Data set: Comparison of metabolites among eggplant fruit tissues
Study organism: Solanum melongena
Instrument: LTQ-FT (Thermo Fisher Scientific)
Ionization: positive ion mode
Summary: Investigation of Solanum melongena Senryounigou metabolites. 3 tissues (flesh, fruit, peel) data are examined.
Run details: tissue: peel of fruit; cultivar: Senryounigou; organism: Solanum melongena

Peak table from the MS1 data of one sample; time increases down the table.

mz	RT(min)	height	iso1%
570.828	3.18	4.2e2	-
380.012	3.18	3.2e2	-
379.039	3.24	1.5e3	-
810.896	3.24	1.0e3	-
818.415	3.24	4.8e2	-
1102.825	3.24	4.0e2	-
810.505	3.29	4.6e2	-
811.394	3.29	3.3e2	-
1139.703	3.29	3.2e2	-
249.201	3.29	3.0e2	-
609.354	3.29	2.6e2	-
1120.641	3.29	2.6e2	-
551.832	3.34	4.1e2	-
236.184	3.39	8.3e2	-
1118.854	3.39	6.6e2	-
1102.618	3.39	6.6e2	-
377.044	3.39	5.3e2	-
1146.848	3.39	5.3e2	-
1147.810	3.39	5.1e2	-
1118.553	3.39	4.5e2	-
391.269	3.39	3.4e2	-
551.854	3.50	1.8e3	-
469.354	3.50	1.3e3	-
376.019	3.50	1.1e3	-
810.985	3.50	3.8e2	-
559.343	3.50	3.5e2	-
810.290	3.50	3.2e2	-
540.591	3.55	3.6e2	-
469.362	3.55	2.8e2	-
609.218	3.60	2.5e2	-
198.180	3.60	1.8e2	-
1146.757	3.66	3.2e3	-
405.448	3.66	6.5e2	-
625.263	3.66	4.0e2	-
611.290	3.66	3.9e2	-
1123.739	3.66	3.6e2	-
1103.790	3.66	3.1e2	-
810.535	3.66	2.7e2	-
377.022	3.66	2.6e2	-
810.307	3.66	2.6e2	-
